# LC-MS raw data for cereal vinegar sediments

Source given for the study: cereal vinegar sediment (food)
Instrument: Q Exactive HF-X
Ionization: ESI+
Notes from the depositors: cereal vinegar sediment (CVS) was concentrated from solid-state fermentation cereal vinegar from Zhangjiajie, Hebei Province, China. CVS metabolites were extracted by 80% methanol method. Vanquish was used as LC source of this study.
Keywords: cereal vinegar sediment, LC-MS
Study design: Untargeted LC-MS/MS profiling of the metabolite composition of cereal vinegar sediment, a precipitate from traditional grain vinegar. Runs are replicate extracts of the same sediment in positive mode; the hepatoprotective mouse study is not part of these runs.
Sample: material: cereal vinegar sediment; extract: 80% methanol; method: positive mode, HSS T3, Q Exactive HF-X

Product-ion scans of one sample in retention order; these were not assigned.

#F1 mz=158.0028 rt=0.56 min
55.9352 0.05; 63.0029 0.02; 78.9978 0.10; 97.0082 0.05; 98.0607 0.03; 106.9925 1.00; 111.9689 0.04; 112.0762 0.05; 112.1127 0.05; 116.0711 0.05; 116.9778 0.02; 117.9353 0.02; 125.0030 0.39; 128.9512 0.10; 135.9458 0.05; 140.0708 0.03; 140.1071 0.02; 158.0039 0.05

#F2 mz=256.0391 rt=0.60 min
171.0240 0.04; 178.1067 0.03; 182.0971 0.25; 187.0182 0.13; 189.0353 0.02; 192.0657 0.02; 196.1160 0.02; 197.0035 0.03; 205.0292 0.03; 210.0920 0.11; 214.9255 0.05; 215.0135 0.50; 228.1027 0.21; 228.1243 0.02; 233.0244 1.00; 234.0290 0.03; 238.1279 0.02; 256.0397 0.02

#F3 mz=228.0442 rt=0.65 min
86.0973 0.04; 126.0916 0.02; 128.9511 0.03; 130.0086 0.04; 148.0187 0.03; 154.0866 0.02; 159.0239 0.04; 163.9406 0.08; 181.9514 0.02; 182.0970 0.10; 182.1180 0.03; 182.9965 0.02; 186.9692 0.02; 187.0186 0.23; 200.1286 0.05; 205.0293 1.00; 210.1128 0.04; 228.0466 0.07

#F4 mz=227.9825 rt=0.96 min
69.0706 0.02; 86.0973 0.10; 95.0859 0.02; 128.9511 0.05; 130.0087 0.07; 148.0186 0.06; 154.0867 0.03; 159.0238 0.05; 163.9406 0.13; 181.9511 0.04; 182.0968 0.11; 182.1168 0.03; 187.0189 0.19; 200.1287 0.05; 204.9403 0.03; 204.9690 0.02; 205.0294 1.00; 210.1128 0.06

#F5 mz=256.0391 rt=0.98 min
57.0706 0.02; 84.9600 0.02; 163.0186 0.02; 171.0251 0.03; 178.1069 0.08; 182.0971 0.24; 187.0180 0.12; 196.1162 0.03; 197.0036 0.03; 210.0924 0.12; 214.9249 0.08; 215.0137 0.38; 228.1022 0.19; 228.1227 0.02; 232.9353 0.05; 232.9841 0.02; 233.0245 1.00; 238.1282 0.05

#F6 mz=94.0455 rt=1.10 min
62.0246 0.64; 71.0299 1.00; 80.0351 0.03; 82.0145 0.05

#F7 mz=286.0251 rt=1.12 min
154.9679 0.07; 172.9787 0.22; 190.9892 0.67; 191.9908 0.08; 216.9865 0.03; 217.0053 0.15; 220.9825 0.04; 221.8979 0.04; 221.9830 0.04; 222.9443 0.03; 226.9897 0.13; 239.9095 0.07; 240.9536 0.43; 244.9163 0.06; 245.0002 0.92; 246.0016 0.11; 258.9642 0.35; 262.9268 0.05; 263.0109 1.00; 264.0119 0.13; 276.9754 0.03; 281.0222 0.05

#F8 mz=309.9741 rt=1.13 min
72.0816 0.03; 84.0815 0.03; 112.1125 0.03; 129.1392 0.05; 130.1429 0.04; 217.1270 0.03; 218.9839 0.02; 222.9429 0.07; 235.1377 0.03; 240.9538 1.00; 241.0030 0.02; 241.9548 0.13; 246.0016 0.02; 258.9643 0.89; 259.9653 0.12; 264.0135 0.03; 268.9492 0.04; 273.2001 0.03; 276.9754 0.08; 286.9597 0.13; 287.9615 0.02; 304.9706 0.05

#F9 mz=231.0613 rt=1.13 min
127.0394 0.05; 129.0037 0.10; 143.0194 0.07; 147.0142 0.07; 149.0087 0.04; 155.0192 0.07; 157.0349 0.09; 161.0300 0.04; 167.0194 0.37; 171.0143 0.07; 173.0301 0.08; 183.0144 0.06; 185.0299 1.00; 186.0316 0.05; 189.0248 0.09; 190.0357 0.11; 195.0143 0.09; 201.0249 0.10; 203.0405 0.29; 208.0461 0.22; 208.9552 0.06; 213.0248 0.64

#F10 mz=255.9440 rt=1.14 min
84.9605 0.33; 158.9284 0.16; 169.0169 0.17; 176.9359 0.11; 177.1031 0.08; 182.0967 0.07; 186.9232 0.37; 187.0276 0.42; 204.9332 0.35; 205.0381 0.15; 209.9565 0.14; 210.9526 0.09; 214.9181 0.63; 214.9893 0.18; 215.0233 0.48; 218.9841 0.10; 222.9434 0.14; 228.1036 0.07; 232.9280 1.00; 233.0002 0.34; 233.0341 0.63; 250.9382 0.28

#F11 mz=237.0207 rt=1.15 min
84.9604 0.21; 109.0290 0.04; 154.9679 0.08; 172.9787 0.32; 173.9799 0.03; 176.0925 0.02; 186.0315 0.05; 190.9551 0.05; 190.9891 1.00; 191.9902 0.10; 196.0164 0.02; 196.0462 0.07; 200.9379 0.23; 213.9373 0.03; 214.0053 0.09; 214.0276 0.04; 214.0570 0.06; 214.0935 0.03; 216.9510 0.02; 218.9489 0.93

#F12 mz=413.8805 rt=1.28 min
72.0816 0.04; 84.0814 0.04; 198.1128 0.17; 216.1234 1.00; 217.1269 0.09; 232.1186 0.05; 234.1341 0.62; 235.1377 0.06; 251.1605 0.03; 271.9065 0.04; 341.1715 0.03; 359.1812 0.02; 372.9037 0.02; 377.1924 0.11; 378.1929 0.02; 390.9211 0.03; 395.2034 0.07

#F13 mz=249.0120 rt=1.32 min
129.0037 0.04; 143.0195 0.03; 147.0142 0.03; 155.0193 0.03; 156.9751 0.06; 161.9806 0.04; 166.9595 0.16; 179.9912 0.30; 184.9701 1.00; 185.0299 0.06; 185.9708 0.03; 189.0251 0.03; 198.0018 0.05; 202.9807 0.49; 203.0401 0.07; 203.9319 0.04; 208.0457 0.04; 220.9824 0.03; 221.9427 0.04; 226.0568 0.09; 231.0358 0.06; 231.9267 0.20

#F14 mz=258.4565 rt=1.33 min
84.9604 0.15; 188.9562 0.04; 198.9406 0.15; 216.9512 1.00; 217.9527 0.14; 222.9172 0.03; 223.9212 0.04; 232.9430 0.05; 234.9619 0.46; 235.9632 0.07; 240.9283 0.25; 240.9541 0.03

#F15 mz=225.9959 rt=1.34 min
138.9646 0.02; 156.9752 0.07; 161.9806 0.04; 166.9596 0.22; 179.9912 0.19; 184.9700 1.00; 185.9711 0.03; 198.0017 0.05; 202.9807 0.36

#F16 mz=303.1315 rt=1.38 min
112.8967 0.04; 114.8936 0.06; 122.9250 0.10; 142.1230 0.03; 166.9510 0.04; 171.1496 0.03; 172.0588 0.02; 180.9044 0.05; 182.9025 0.16; 187.1452 0.03; 196.8783 0.18; 198.1132 0.02; 198.8763 0.08; 216.1242 0.05; 218.8605 0.74; 234.8345 1.00; 236.8711 0.16; 252.8444 0.07; 280.9055 0.02

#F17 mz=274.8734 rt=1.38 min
72.0816 0.07; 112.0874 0.02; 122.9250 1.00; 142.0869 0.03; 190.0979 0.05; 198.8766 0.02; 204.0984 0.12; 214.8503 0.03; 238.1194 0.08; 239.1230 0.02; 256.1179 0.03; 257.1610 0.11; 258.1452 0.03

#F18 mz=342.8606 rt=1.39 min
122.9250 0.15; 144.0659 0.05; 145.0501 0.03; 162.0766 0.16; 169.0500 0.08; 174.0766 0.10; 180.0658 0.04; 180.9043 0.04; 198.0765 0.23; 212.8524 0.04; 228.0874 0.08; 240.0870 0.07; 241.0708 0.08; 259.0816 0.04; 270.0980 0.05; 288.1086 0.22; 289.1118 0.04; 306.1193 1.00; 307.1227 0.20; 324.1298 0.57; 324.9468 0.04; 325.1334 0.11

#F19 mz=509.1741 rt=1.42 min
174.8962 0.06; 180.9042 0.04; 196.8782 0.24; 209.9570 0.05; 212.8522 0.31; 214.8507 0.24; 298.8277 0.04; 314.8006 0.06; 336.7834 0.04; 347.1221 0.23; 352.7582 0.04; 354.7543 0.16; 359.1234 0.04; 371.1244 0.05; 373.0146 0.07; 373.8797 0.08; 374.0089 0.05; 376.7740 0.03; 389.1333 0.85; 473.1539 0.17; 491.1639 0.10; 509.1743 1.00

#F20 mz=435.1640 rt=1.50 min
90.0556 0.03; 104.1077 0.11; 184.0644 1.00; 216.0876 0.02; 234.0980 0.11

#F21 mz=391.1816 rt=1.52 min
70.0661 0.03; 84.0815 0.03; 104.1077 0.25; 105.1111 0.12; 116.0714 0.03; 128.0712 0.04; 129.1027 0.04; 142.0868 0.07; 184.0652 0.03; 187.1080 0.04; 188.0916 0.08; 191.1031 0.04; 204.0986 0.32; 258.1108 0.15; 259.1145 0.19; 274.1412 0.04; 276.1203 0.12; 301.1434 0.04; 305.1364 0.04; 319.1630 0.03; 373.1722 0.13; 391.1811 1.00

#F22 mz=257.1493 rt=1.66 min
85.0290 0.04; 96.0448 1.00; 129.1025 0.04; 167.1180 0.14; 168.0656 0.49; 179.0813 0.03; 198.0764 0.04; 221.0917 0.02; 239.1030 0.06; 240.0860 0.03; 257.1490 0.92

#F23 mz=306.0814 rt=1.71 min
97.0291 0.04; 144.0660 0.07; 156.0658 0.03; 162.0405 0.02; 168.0661 0.03; 186.0763 0.05; 192.0851 0.05; 194.0818 0.03; 210.0952 0.03; 212.0562 0.03; 227.1031 0.03; 228.1071 0.11; 234.0967 0.05; 242.1017 0.05; 252.1095 0.04; 260.0761 0.04; 260.1121 0.10; 270.0939 0.15; 288.1074 1.00; 289.1118 0.04

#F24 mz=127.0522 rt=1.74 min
108.0451 0.02; 109.0484 1.00

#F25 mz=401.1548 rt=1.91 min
72.0815 0.04; 98.9849 0.23; 118.0869 0.08; 119.0904 0.04; 155.0109 1.00; 173.0217 0.16; 211.0372 0.11; 229.0482 0.11; 234.9771 0.08; 238.9306 0.02; 239.1033 0.02; 247.0591 0.03; 256.9410 0.08; 266.9855 0.02; 291.0045 0.05; 401.1590 0.47

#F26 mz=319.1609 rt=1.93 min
70.0660 0.86; 97.0291 0.21; 112.0761 0.16; 116.0711 0.18; 134.0450 0.20; 144.0660 0.19; 146.0454 0.16; 158.0451 0.17; 159.0770 0.32; 186.0754 0.29; 204.0988 0.76; 212.0563 0.24; 239.1029 0.18; 241.0823 0.17; 253.1185 0.28; 256.1298 0.27; 257.1114 0.16; 260.0769 0.24; 274.1409 1.00; 301.1035 0.19; 302.1312 0.19; 319.1593 0.79

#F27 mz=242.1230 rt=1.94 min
73.0292 0.02; 81.0342 0.02; 93.0553 0.03; 97.0291 0.03; 114.0555 0.11; 121.0651 0.04; 134.0970 0.03; 144.0661 0.05; 152.0711 0.04; 162.0918 0.47; 163.0955 0.02; 178.0866 0.02; 180.1023 1.00; 181.1058 0.05; 196.0967 0.02; 224.0924 0.09

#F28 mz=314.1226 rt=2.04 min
97.0287 0.02; 143.0318 0.04; 152.0322 0.10; 152.0550 0.03; 153.0414 0.04; 185.0423 0.03; 194.0432 0.09; 224.0538 0.12; 234.0736 0.03; 270.0952 0.02; 278.0638 0.07; 296.0753 1.00; 296.1105 0.03; 297.0784 0.06; 314.1249 0.56

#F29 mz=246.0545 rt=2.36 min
72.0815 0.04; 84.0451 0.06; 84.0815 0.03; 97.0290 0.04; 126.0554 0.03; 126.0918 0.04; 147.0768 0.02; 151.0186 0.05; 154.0865 0.04; 156.0660 0.04; 156.1024 0.03; 170.0816 0.04; 177.0341 0.05; 182.0815 0.48; 184.0606 0.04; 187.0186 0.03; 200.0922 0.31; 200.1166 0.03; 205.0292 0.08; 210.0772 0.02; 228.0870 1.00; 228.1229 0.07

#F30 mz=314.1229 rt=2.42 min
70.0658 0.01; 97.0289 0.01; 152.0325 0.03; 169.9809 0.02; 170.9773 0.09; 182.0824 0.01; 185.0425 0.02; 187.9918 0.02; 188.9878 0.08; 194.0428 0.02; 214.0074 0.01; 215.0036 0.07; 224.0537 0.06; 234.0745 0.01; 242.9986 0.03; 278.0644 0.04; 296.0752 0.53; 296.1123 0.03; 297.0775 0.03; 314.1248 1.00

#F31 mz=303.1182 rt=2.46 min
70.0659 0.99; 71.0692 0.41; 72.0816 0.33; 84.0815 0.14; 97.0291 0.19; 117.1027 0.09; 128.0711 0.84; 142.0507 0.11; 156.0862 0.10; 165.0667 0.11; 187.0716 0.11; 195.0772 0.10; 207.0770 0.25; 225.0876 0.40; 239.1038 0.13; 249.0875 0.28; 250.0705 0.10; 257.1125 0.35; 267.0974 0.22; 285.1094 0.42; 286.0932 0.10; 303.1222 1.00

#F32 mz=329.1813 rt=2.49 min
70.0659 0.06; 81.0341 0.03; 84.0815 0.46; 97.0293 0.05; 101.1077 0.04; 110.0715 0.04; 112.0510 0.05; 129.1027 0.95; 130.0867 0.67; 147.1133 1.00; 155.0820 0.34; 156.0770 0.04; 168.0655 0.09; 183.0770 0.82; 198.0887 0.59; 284.1612 0.04; 293.1609 0.04; 311.1275 0.10; 311.1718 0.03; 312.1118 0.04; 312.1529 0.03; 329.1799 0.83

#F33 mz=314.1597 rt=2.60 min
152.0322 0.05; 185.0426 0.04; 224.0536 0.14; 234.0741 0.02; 278.0632 0.07; 296.0748 1.00; 296.1086 0.02; 297.0780 0.07

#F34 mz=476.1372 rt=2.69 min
50.9016 0.02; 52.9027 0.03; 52.9057 0.02; 81.0339 0.02; 85.0285 0.01; 97.0290 0.02; 130.0500 0.01; 224.0545 0.06; 224.0914 0.02; 275.0746 0.16; 278.0649 0.02; 284.0617 0.01; 296.0745 0.11; 314.0815 0.08; 314.1212 0.02; 319.1624 0.03; 326.1286 0.01; 347.0952 0.06; 386.1040 0.02; 458.0522 0.02; 458.1270 0.50; 476.1361 1.00

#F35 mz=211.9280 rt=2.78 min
124.0397 1.00; 152.0710 0.16

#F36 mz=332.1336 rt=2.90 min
70.0660 0.14; 81.0344 0.11; 84.0452 0.09; 97.0290 0.10; 128.0714 0.13; 130.0503 0.27; 130.0866 0.08; 134.0608 0.10; 142.0504 0.09; 152.0711 0.27; 170.0818 0.49; 182.0820 0.23; 200.0921 0.12; 220.0614 0.13; 254.1016 0.10; 286.0959 0.09; 286.1312 0.08; 296.1142 0.29; 314.1240 0.79; 315.1201 0.13; 315.1571 0.07; 332.1321 1.00

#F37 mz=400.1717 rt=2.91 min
70.0659 0.05; 81.0343 0.04; 84.0452 0.04; 97.0292 0.03; 98.9846 0.04; 109.0290 0.03; 130.0505 0.04; 155.0109 0.18; 156.0774 0.03; 173.0215 0.03; 208.0614 0.19; 238.0717 0.06; 238.1175 0.03; 241.0711 0.03; 244.0401 0.04; 256.1300 1.00; 267.1350 0.03; 274.1411 0.07; 340.1624 0.03; 352.1603 0.03; 364.1587 0.02; 382.1741 0.06

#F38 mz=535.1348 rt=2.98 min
70.0661 0.14; 175.0187 0.11; 187.0191 0.22; 205.0295 0.53; 216.0438 0.07; 218.0349 0.10; 223.0403 0.74; 229.0297 0.10; 232.0411 0.32; 249.0553 0.61; 259.0405 0.38; 262.0518 0.07; 277.0502 0.82; 286.0525 0.10; 288.0667 0.12; 298.0518 0.17; 316.0620 1.00; 329.0652 0.07; 388.0857 0.06; 451.1775 0.07; 499.2040 0.09; 517.2172 0.09

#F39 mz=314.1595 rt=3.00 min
84.0452 0.02; 130.0504 0.02; 152.0324 0.04; 167.9975 0.02; 185.0426 0.02; 186.0080 0.03; 224.0538 0.14; 234.0745 0.02; 240.0171 0.03; 278.0641 0.06; 278.0907 0.03; 278.1375 0.03; 296.0751 1.00; 296.1530 0.03; 297.0403 0.02; 297.0786 0.06; 314.1568 0.03

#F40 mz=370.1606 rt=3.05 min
70.0660 0.21; 81.0342 0.41; 84.0450 0.20; 84.0814 0.14; 97.0291 0.20; 110.0720 0.34; 130.0502 0.17; 150.0923 0.23; 156.0774 1.00; 178.0867 0.45; 187.1452 0.25; 196.0972 0.16; 206.0815 0.31; 208.0608 0.14; 237.1242 0.45; 238.0930 0.15; 256.1300 0.91; 271.0944 0.19; 299.0340 0.33; 352.1472 0.16; 353.1368 0.13; 370.1655 0.97

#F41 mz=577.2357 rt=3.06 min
70.0660 0.03; 116.0714 0.06; 186.0879 0.02; 187.0724 0.03; 204.0986 0.52; 274.1408 0.03; 302.1356 0.04; 317.1469 0.03; 319.1626 1.00; 409.1718 0.02; 559.2302 0.05; 577.2347 0.14

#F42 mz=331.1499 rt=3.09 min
70.0661 0.10; 81.0343 0.11; 84.0450 0.08; 85.0292 0.08; 88.0765 0.17; 97.0292 0.20; 125.0601 0.11; 130.0505 0.64; 134.0607 0.13; 152.0711 0.27; 156.1026 0.10; 166.0867 0.34; 169.0612 0.11; 170.0819 0.46; 180.0663 0.18; 187.0721 0.14; 226.0719 0.69; 283.1378 0.09; 313.1056 0.08; 313.1432 0.18; 314.1241 0.12; 331.1536 1.00

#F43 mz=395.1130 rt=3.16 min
72.0815 0.05; 130.0870 0.04; 187.0184 0.07; 205.0300 0.13; 221.1306 0.04; 223.0399 0.13; 229.0291 0.05; 234.1343 0.11; 245.1217 0.04; 247.0400 1.00; 259.0398 0.15; 262.1295 0.04; 263.1324 0.08; 265.0517 0.07; 271.0402 0.04; 283.0403 0.18; 289.0509 0.19; 301.0508 0.17; 307.0627 0.05; 311.1231 0.06; 331.0613 0.30; 349.0718 0.39

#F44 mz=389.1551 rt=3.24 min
70.0659 0.20; 73.0293 0.12; 81.0343 0.10; 84.0813 0.09; 85.0293 0.14; 97.0293 0.22; 116.0714 0.08; 127.0396 0.11; 128.0712 0.24; 129.1028 0.08; 130.0507 0.09; 175.1201 0.09; 192.0664 0.12; 214.1086 0.09; 227.1042 0.09; 245.0775 0.11; 257.0959 0.12; 274.1885 0.11; 299.1259 0.15; 353.1369 0.13; 371.1469 0.40; 389.1498 1.00

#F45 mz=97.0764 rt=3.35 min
69.0343 0.08; 70.0659 0.11; 71.0135 0.01; 97.0766 1.00

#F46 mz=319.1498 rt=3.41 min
70.0660 0.17; 72.0816 0.59; 85.0292 0.09; 97.0291 0.09; 116.0712 0.09; 127.0396 0.09; 144.1024 0.36; 150.0918 0.22; 154.0504 0.15; 157.0978 0.12; 175.1081 0.24; 187.1075 0.12; 198.1133 0.11; 202.0714 0.09; 204.0989 0.17; 216.1240 0.31; 220.0823 0.09; 253.1189 1.00; 265.1185 0.09; 283.1300 0.34; 301.1409 0.33; 302.1239 0.10

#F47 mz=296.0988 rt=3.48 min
70.0659 0.05; 81.0341 0.02; 86.0972 0.03; 99.0447 0.06; 117.0551 0.16; 136.0762 0.22; 152.0571 1.00; 164.1080 0.04; 178.0721 0.04; 179.0133 0.03; 179.0824 0.11; 201.0877 0.03; 202.0727 0.03; 208.0471 0.02; 232.0833 0.02; 250.0937 0.02; 250.1655 0.04; 261.0188 0.04; 268.1061 0.02; 278.0887 0.03; 278.1024 0.03; 296.1023 0.52

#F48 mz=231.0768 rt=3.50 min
123.0921 0.38; 195.1132 0.09; 213.1238 1.00; 214.1276 0.02

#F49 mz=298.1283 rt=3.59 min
57.0343 0.03; 70.0659 0.05; 73.0291 0.04; 81.0344 0.04; 84.0452 0.04; 85.0291 0.05; 86.0969 0.04; 97.0289 0.05; 109.0292 0.05; 121.0656 0.05; 127.0395 0.07; 136.0762 0.33; 137.0465 0.06; 137.0801 0.07; 148.0760 0.20; 160.0762 0.07; 178.0874 0.06; 262.1085 0.04; 280.0869 0.03; 280.1190 0.92; 281.1171 0.09; 298.1326 1.00

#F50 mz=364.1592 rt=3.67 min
73.0290 0.09; 84.0814 0.05; 86.0972 0.65; 97.0291 0.05; 103.0396 0.04; 117.0550 0.08; 128.0702 0.05; 130.0506 0.06; 130.0865 0.24; 132.1025 1.00; 198.0763 0.05; 202.0706 0.07; 214.1066 0.05; 231.1345 0.05; 232.1186 0.37; 244.1185 0.07; 269.1138 0.04; 277.0639 0.05; 286.1285 0.06; 328.1404 0.09; 346.1100 0.09; 346.1519 0.42

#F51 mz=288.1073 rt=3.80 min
70.0659 0.04; 126.0553 0.03; 144.0659 0.03; 163.0872 0.04; 175.0872 0.21; 175.1192 0.08; 181.0975 0.06; 189.1029 0.11; 191.0821 0.04; 193.0976 0.17; 205.0978 0.08; 207.1129 0.03; 209.0930 0.03; 211.1082 0.15; 217.0978 0.47; 223.1083 0.06; 235.1085 0.40; 241.1190 0.04; 242.1146 0.06; 253.1187 0.43; 256.1298 0.04; 271.1295 1.00

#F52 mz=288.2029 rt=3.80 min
70.0659 0.03; 163.0872 0.05; 175.0871 0.21; 175.1190 0.06; 181.0977 0.06; 187.0877 0.03; 189.1026 0.10; 191.0818 0.04; 193.0977 0.16; 205.0978 0.08; 207.1132 0.03; 209.0925 0.03; 211.1084 0.15; 217.0978 0.47; 223.1085 0.07; 235.1084 0.39; 241.1189 0.04; 242.1153 0.04; 253.1187 0.41; 256.1307 0.03; 271.1295 1.00; 288.2037 0.09

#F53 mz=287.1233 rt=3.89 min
70.0658 0.16; 84.0448 0.11; 84.0813 0.14; 97.0293 0.20; 102.0553 0.12; 126.0555 0.21; 130.0869 0.31; 143.0818 0.27; 144.0662 0.30; 149.0267 0.12; 170.0818 0.11; 209.0926 0.36; 224.0919 0.17; 241.1195 0.26; 242.1165 0.21; 251.1041 0.30; 252.0859 0.31; 256.1300 0.21; 269.1140 0.39; 270.0988 0.22; 270.1379 0.12; 287.1270 1.00

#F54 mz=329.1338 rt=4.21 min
70.0660 0.86; 72.0816 0.15; 81.0343 0.13; 97.0291 0.19; 111.0447 0.20; 126.0556 0.41; 136.0764 0.14; 166.0537 0.22; 169.1340 1.00; 172.0196 0.11; 182.0817 0.34; 186.0768 0.14; 187.1086 0.20; 197.1290 0.29; 263.1396 0.21; 276.1241 0.11; 283.0516 0.41; 301.0626 0.16; 311.0471 0.32; 311.1268 0.16; 312.1449 0.36; 329.1385 0.70

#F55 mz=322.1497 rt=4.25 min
70.0659 0.18; 72.0816 0.30; 81.0343 0.39; 84.0815 0.19; 85.0292 0.18; 98.9847 0.20; 109.0290 0.30; 118.0868 0.41; 127.0395 0.20; 130.0871 0.19; 180.1033 0.26; 187.0606 0.16; 196.0973 1.00; 198.1135 0.30; 225.0164 0.60; 226.1084 0.31; 227.1041 0.35; 244.1189 0.17; 258.1346 0.77; 276.1444 0.17; 286.1294 0.38; 304.1406 0.96

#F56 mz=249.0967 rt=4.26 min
57.0342 0.02; 69.0345 0.05; 85.0293 0.05; 86.0972 0.12; 87.1005 0.10; 97.0291 0.04; 98.0970 0.05; 99.0444 0.02; 99.1005 0.06; 111.0443 0.03; 136.0617 0.02; 168.0360 0.02; 177.0353 0.03; 213.1320 0.02; 231.1120 0.02; 231.1429 1.00; 232.0827 0.06; 232.1443 0.03

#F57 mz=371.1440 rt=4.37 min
70.0658 0.10; 73.0294 0.05; 84.0447 0.13; 85.0288 0.07; 97.0289 0.08; 102.0554 0.08; 110.0720 0.06; 116.0710 0.05; 127.0391 0.06; 130.0500 0.05; 178.0867 0.08; 192.1027 0.06; 209.0927 0.10; 210.1129 0.12; 265.0660 0.05; 290.8488 0.05; 325.1490 0.13; 353.1376 0.15; 354.1198 0.09; 371.1390 1.00

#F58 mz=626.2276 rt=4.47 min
75.9680 0.04; 97.0288 0.06; 107.0818 0.05; 180.8654 0.04; 182.0814 0.08; 230.0710 0.09; 247.0237 0.04; 248.0813 0.17; 249.0836 0.07; 254.1030 0.13; 260.0829 0.05; 326.1238 0.30; 344.1338 1.00; 350.1158 0.05; 362.1447 0.37; 387.6922 0.05; 399.7166 0.05; 626.2225 0.11

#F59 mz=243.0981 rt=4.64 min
70.0659 0.04; 114.0555 0.05; 115.0590 0.03; 122.0687 0.03; 135.1003 0.03; 153.0744 0.03; 162.0919 0.06; 163.0952 0.43; 180.1024 0.13; 181.1057 1.00; 225.0946 0.07

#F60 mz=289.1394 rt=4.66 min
70.0660 0.16; 72.0817 0.60; 84.0815 0.13; 86.0972 0.21; 88.0399 0.16; 97.0293 0.22; 100.0762 0.13; 102.0562 0.18; 116.0711 0.38; 138.0553 0.14; 146.0820 0.22; 157.0979 0.35; 166.0503 0.21; 173.1293 1.00; 187.1084 0.68; 193.0977 0.15; 211.1080 0.20; 235.1082 0.16; 253.1174 0.20; 271.1305 0.48; 272.1147 0.17; 289.1430 0.99

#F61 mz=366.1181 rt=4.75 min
70.0654 0.05; 84.0444 0.05; 84.0808 0.05; 85.0289 0.05; 96.0451 0.22; 97.0292 0.05; 110.0710 0.04; 192.0639 0.05; 204.0852 0.07; 214.1089 0.08; 232.1192 0.06; 244.1187 0.53; 258.0743 0.05; 260.1135 0.17; 261.1202 0.10; 262.1299 0.11; 276.0872 0.53; 278.1254 0.07; 288.1100 0.10; 348.1082 0.09; 348.1619 0.05; 366.1166 1.00

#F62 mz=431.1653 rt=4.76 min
70.0658 0.09; 81.0342 0.03; 84.0451 0.05; 84.0814 0.03; 85.0293 0.03; 97.0289 0.03; 102.0556 0.05; 110.0720 0.05; 127.0396 0.02; 130.0502 0.03; 173.0928 0.04; 251.1033 0.08; 269.1143 0.20; 269.1507 0.02; 287.1248 0.04; 332.1471 0.04; 341.1346 0.02; 347.1246 0.06; 347.1716 0.02; 395.1466 0.05; 413.1563 0.13; 431.1605 1.00

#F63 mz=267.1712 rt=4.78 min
70.0659 0.03; 86.0972 0.05; 122.0606 0.05; 136.0621 1.00; 221.1289 0.04; 267.1713 0.24
